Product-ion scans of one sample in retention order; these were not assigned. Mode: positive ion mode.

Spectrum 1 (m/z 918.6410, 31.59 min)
[399.152,10%]; [455.226,10%]; [511.288,22%]; [565.157,94%]; [567.373,4%]; [621.190,100%];
[621.836,4%]; [623.430,5%]; [677.231,73%]; [733.308,19%]

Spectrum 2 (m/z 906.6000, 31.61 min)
[283.024,13%]; [522.301,14%]; [605.609,10%]; [645.486,15%]; [646.510,65%]; [860.594,10%];
[870.771,12%]; [888.637,100%]; [889.746,16%]; [906.594,92%]

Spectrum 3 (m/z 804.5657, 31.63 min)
[184.003,9%]; [605.579,100%]; [606.310,4%]; [619.568,18%]; [786.644,13%]

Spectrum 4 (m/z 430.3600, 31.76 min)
[299.315,8%]; [300.211,20%]; [301.154,21%]; [311.298,100%]; [320.903,8%]; [342.021,8%];
[356.404,27%]; [357.213,37%]; [412.396,14%]; [413.347,17%]

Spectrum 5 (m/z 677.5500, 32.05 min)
[183.997,100%]; [184.986,32%]; [185.976,12%]; [621.405,7%]; [659.522,20%]; [660.443,2%]

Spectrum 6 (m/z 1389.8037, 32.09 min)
[678.640,63%]; [712.629,100%]; [713.399,15%]; [726.671,22%]; [729.693,23%]; [861.617,13%];
[919.812,22%]; [1330.938,17%]; [1333.764,13%]; [1353.951,15%]

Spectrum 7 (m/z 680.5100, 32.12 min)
[184.073,100%]; [185.076,27%]; [186.077,14%]

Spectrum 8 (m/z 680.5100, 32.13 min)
[184.018,100%]; [185.011,28%]; [186.012,10%]; [624.385,5%]

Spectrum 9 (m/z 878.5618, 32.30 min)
[184.016,100%]; [536.539,12%]; [550.373,4%]; [554.542,4%]; [568.350,6%]; [578.646,3%];
[579.609,3%]; [693.595,4%]; [860.612,60%]; [861.636,4%]

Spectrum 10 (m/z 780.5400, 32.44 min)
[184.006,96%]; [184.986,23%]; [186.014,7%]; [529.386,20%]; [530.355,12%]; [547.369,100%];
[548.371,53%]; [593.437,2%]; [639.508,4%]; [762.542,4%]

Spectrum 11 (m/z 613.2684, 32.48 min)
[239.168,42%]; [339.985,15%]; [596.189,100%]

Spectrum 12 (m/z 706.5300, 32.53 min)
[184.026,100%]; [185.024,19%]; [186.025,8%]; [339.989,18%]; [349.333,11%]; [552.173,5%];
[566.187,6%]; [580.201,5%]; [594.260,5%]; [650.412,10%]

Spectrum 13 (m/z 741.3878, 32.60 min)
[95.085,4%]; [109.101,3%]; [135.116,3%]; [146.982,3%]; [155.010,19%]; [184.072,100%];
[185.076,16%]; [186.077,3%]; [211.035,7%]; [617.452,3%]

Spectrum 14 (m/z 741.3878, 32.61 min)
[184.024,36%]; [377.319,7%]; [378.312,9%]; [600.549,13%]; [604.679,7%]; [605.560,8%];
[617.546,29%]; [722.919,9%]; [723.637,45%]; [724.384,100%]

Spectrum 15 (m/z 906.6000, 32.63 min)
[283.184,15%]; [646.573,95%]; [721.910,21%]; [819.423,15%]; [832.560,17%]; [860.481,15%];
[870.704,19%]; [888.650,100%]; [889.685,51%]; [891.219,33%]

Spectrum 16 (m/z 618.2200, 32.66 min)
[280.128,25%]; [333.178,17%]; [339.336,15%]; [341.288,65%]; [342.271,26%]; [561.423,20%];
[562.362,65%]; [599.489,64%]; [600.453,100%]; [601.274,86%]

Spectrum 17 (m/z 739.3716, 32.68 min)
[95.085,5%]; [98.984,4%]; [109.101,3%]; [121.101,3%]; [124.999,4%]; [135.117,3%];
[155.010,22%]; [184.073,100%]; [185.076,13%]; [211.036,5%]

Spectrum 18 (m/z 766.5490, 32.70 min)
[183.997,100%]; [377.205,3%]; [403.242,6%]; [581.623,3%]; [583.415,3%]; [625.505,46%];
[706.508,3%]; [748.549,18%]; [749.602,9%]; [766.556,7%]

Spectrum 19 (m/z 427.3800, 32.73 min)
[129.016,9%]; [185.086,48%]; [203.098,16%]; [269.165,68%]; [270.199,5%]; [287.191,11%];
[297.145,27%]; [315.224,100%]; [371.231,4%]; [409.355,3%]

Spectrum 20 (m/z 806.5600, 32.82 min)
[184.036,100%]; [185.028,19%]; [186.024,4%]; [605.685,4%]; [606.575,6%]; [607.593,26%];
[621.610,11%]; [665.514,3%]; [788.001,2%]; [788.635,13%]

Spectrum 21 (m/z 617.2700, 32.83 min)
[239.179,13%]; [240.175,15%]; [241.197,18%]; [341.235,11%]; [341.998,10%]; [342.945,8%];
[561.492,4%]; [598.516,5%]; [599.646,28%]; [600.266,100%]

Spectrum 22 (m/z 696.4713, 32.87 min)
[184.061,2%]; [262.216,6%]; [504.560,5%]; [516.498,100%]; [518.518,11%]; [534.484,40%];
[639.422,2%]; [640.420,18%]; [678.542,4%]; [679.471,28%]

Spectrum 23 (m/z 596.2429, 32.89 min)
[221.211,4%]; [227.150,11%]; [239.205,100%]; [311.264,12%]; [312.280,4%]; [339.988,62%];
[540.408,13%]; [577.770,8%]; [578.532,13%]; [579.496,9%]

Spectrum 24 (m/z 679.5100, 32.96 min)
[184.017,100%]; [184.972,19%]; [567.340,13%]; [607.368,2%]; [623.380,97%]; [661.437,4%]

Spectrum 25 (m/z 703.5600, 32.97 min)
[183.991,100%]; [185.002,27%]; [186.072,12%]; [685.594,18%]

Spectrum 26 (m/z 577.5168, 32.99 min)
[135.033,4%]; [237.146,4%]; [239.173,22%]; [247.184,9%]; [265.191,42%]; [321.237,13%];
[503.466,10%]; [521.327,27%]; [559.429,5%]; [577.524,100%]

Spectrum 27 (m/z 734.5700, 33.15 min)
[184.034,79%]; [184.988,4%]; [496.342,16%]; [549.497,7%]; [593.548,2%]; [716.578,100%];
[717.525,3%]

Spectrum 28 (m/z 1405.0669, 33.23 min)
[683.611,2%]; [701.583,61%]; [702.538,2%]; [704.524,71%]; [715.583,6%]; [718.587,9%];
[884.766,3%]; [887.612,100%]; [888.642,2%]

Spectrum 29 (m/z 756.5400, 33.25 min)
[183.989,100%]; [184.980,28%]; [185.982,11%]; [255.155,3%]; [615.581,3%]; [697.514,3%];
[738.594,3%]

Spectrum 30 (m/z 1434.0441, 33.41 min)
[704.532,98%]; [705.483,2%]; [718.537,13%]; [730.545,100%]; [744.577,14%]; [887.672,5%];
[913.653,6%]; [1375.043,4%]

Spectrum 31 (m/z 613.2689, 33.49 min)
[239.161,48%]; [339.967,20%]; [595.429,10%]; [596.220,100%]

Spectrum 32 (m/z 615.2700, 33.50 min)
[239.165,24%]; [240.198,10%]; [241.214,8%]; [340.011,4%]; [341.068,5%]; [341.978,9%];
[597.291,11%]; [598.227,100%]; [606.698,2%]

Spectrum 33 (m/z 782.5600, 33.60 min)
[184.008,100%]; [184.983,16%]; [186.000,5%]; [641.557,7%]; [723.535,6%]; [764.532,11%]

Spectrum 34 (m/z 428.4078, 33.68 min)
[185.096,58%]; [186.079,3%]; [244.187,3%]; [269.146,4%]; [270.237,100%]; [271.291,4%];
[298.312,4%]; [340.994,10%]; [355.311,3%]; [410.340,9%]

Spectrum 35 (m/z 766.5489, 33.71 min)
[184.019,100%]; [364.351,7%]; [375.284,11%]; [403.245,21%]; [581.600,6%]; [624.717,6%];
[625.543,97%]; [679.473,48%]; [748.565,33%]; [749.526,16%]

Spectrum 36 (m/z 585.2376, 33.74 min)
[211.154,23%]; [298.335,3%]; [339.988,15%]; [473.281,10%]; [528.496,8%]; [529.352,100%];
[549.401,6%]; [566.506,6%]; [567.620,32%]; [568.257,86%]

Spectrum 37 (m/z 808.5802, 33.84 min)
[184.008,100%]; [482.370,22%]; [537.343,6%]; [621.420,6%]; [623.524,5%]; [649.469,12%];
[650.450,19%]; [667.513,8%]; [678.423,5%]; [790.583,88%]

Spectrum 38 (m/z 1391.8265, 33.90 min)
[661.529,17%]; [662.535,100%]; [688.555,32%]; [704.605,38%]; [730.575,17%]; [1329.875,33%]

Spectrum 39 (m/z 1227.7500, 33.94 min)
[520.523,25%]; [844.702,44%]; [862.723,22%]; [900.651,41%]; [1006.682,49%]; [1024.711,46%];
[1065.812,17%]; [1154.775,18%]; [1164.797,20%]; [1209.834,100%]

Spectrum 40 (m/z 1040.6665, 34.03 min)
[518.527,2%]; [536.501,29%]; [554.511,5%]; [698.660,4%]; [860.763,11%]; [878.594,6%];
[1022.700,100%]; [1023.746,4%]

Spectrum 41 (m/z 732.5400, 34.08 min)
[184.026,100%]; [185.005,29%]; [186.031,12%]

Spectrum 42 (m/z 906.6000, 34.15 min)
[605.724,13%]; [645.622,18%]; [646.603,100%]; [746.570,18%]; [770.877,10%]; [846.849,17%];
[870.767,14%]; [877.573,20%]; [888.635,58%]; [889.678,14%]

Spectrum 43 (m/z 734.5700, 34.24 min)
[184.007,100%]; [184.995,7%]; [185.996,5%]; [480.352,21%]; [496.378,3%]; [549.513,6%];
[593.499,6%]; [691.422,2%]; [716.527,11%]

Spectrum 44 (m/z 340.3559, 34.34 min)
[81.102,17%]; [95.063,17%]; [135.070,20%]; [247.202,30%]; [265.219,68%]; [266.212,25%];
[284.157,33%]; [304.288,45%]; [322.303,100%]; [323.283,33%]

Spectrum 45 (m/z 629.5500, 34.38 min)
[267.203,5%]; [271.175,9%]; [289.199,7%]; [341.268,100%]; [342.264,42%]; [343.273,23%];
[345.238,28%]; [573.361,5%]; [611.458,7%]; [629.550,26%]

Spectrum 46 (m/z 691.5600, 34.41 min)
[184.020,100%]; [185.016,32%]; [186.011,14%]; [550.491,4%]; [635.434,3%]; [673.582,22%]

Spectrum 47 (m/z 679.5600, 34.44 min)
[184.015,59%]; [184.987,17%]; [186.026,3%]; [567.336,15%]; [605.333,3%]; [623.408,100%];
[661.457,34%]; [662.438,3%]

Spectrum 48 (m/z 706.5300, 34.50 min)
[184.009,100%]; [184.985,26%]; [186.013,10%]; [688.508,3%]

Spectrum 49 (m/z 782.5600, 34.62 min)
[184.014,100%]; [185.015,20%]; [186.011,5%]; [641.529,12%]; [723.525,5%]; [764.526,4%]

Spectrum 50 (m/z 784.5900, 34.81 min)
[184.021,100%]; [341.311,4%]; [482.356,5%]; [599.537,8%]; [625.553,5%]; [643.549,56%];
[723.552,16%]; [725.512,8%]; [741.548,5%]; [766.569,33%]

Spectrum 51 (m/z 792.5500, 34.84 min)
[184.022,100%]; [184.814,3%]; [605.586,12%]; [606.603,17%]; [607.596,88%]; [651.570,3%];
[774.534,5%]

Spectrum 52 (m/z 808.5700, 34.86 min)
[184.019,100%]; [185.014,17%]; [186.004,5%]; [623.558,4%]; [649.478,9%]; [650.456,11%];
[667.541,9%]; [678.468,4%]; [749.554,4%]; [790.562,12%]

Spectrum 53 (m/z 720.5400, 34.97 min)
[184.019,100%]; [185.014,22%]; [186.021,8%]; [359.230,4%]; [362.212,13%]; [596.446,2%];
[702.532,7%]

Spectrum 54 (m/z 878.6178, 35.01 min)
[184.030,6%]; [536.505,26%]; [577.665,11%]; [578.598,8%]; [579.497,15%]; [605.561,13%];
[695.573,9%]; [819.596,38%]; [860.631,100%]; [861.655,8%]

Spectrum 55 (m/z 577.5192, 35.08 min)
[219.143,9%]; [239.187,12%]; [247.189,5%]; [265.212,23%]; [298.275,51%]; [299.276,26%];
[321.255,7%]; [503.483,5%]; [521.288,53%]; [577.511,100%]

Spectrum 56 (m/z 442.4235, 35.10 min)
[171.083,43%]; [199.132,7%]; [270.254,12%]; [298.281,95%]; [299.257,4%]; [316.266,3%];
[424.358,3%]; [442.428,100%]

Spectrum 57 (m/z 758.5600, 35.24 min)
[184.026,100%]; [184.997,24%]; [186.013,10%]; [617.568,3%]

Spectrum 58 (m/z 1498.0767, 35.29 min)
[692.573,4%]; [718.527,79%]; [732.598,9%]; [780.543,100%]; [794.584,11%]; [803.746,2%];
[806.589,4%]; [901.592,5%]; [963.655,5%]; [1439.059,6%]

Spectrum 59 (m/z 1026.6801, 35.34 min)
[520.429,9%]; [521.570,15%]; [522.597,10%]; [539.536,6%]; [540.549,8%]; [845.660,3%];
[846.683,11%]; [863.646,3%]; [864.599,15%]; [1008.683,100%]

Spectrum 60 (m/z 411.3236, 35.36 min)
[142.185,26%]; [212.146,22%]; [243.216,26%]; [327.075,53%]; [340.234,38%]; [355.256,100%];
[360.826,27%]; [361.863,23%]; [369.127,30%]; [396.296,96%]

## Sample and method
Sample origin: Homo sapiens
Acquired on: LTQ Orbitrap Velos
Preparation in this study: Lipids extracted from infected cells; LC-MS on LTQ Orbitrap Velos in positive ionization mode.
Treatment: mock infection
Material: cells
Method: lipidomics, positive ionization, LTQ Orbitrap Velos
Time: 60 h post-infection
Strain: 2B4
Dose: MOI 5
Project: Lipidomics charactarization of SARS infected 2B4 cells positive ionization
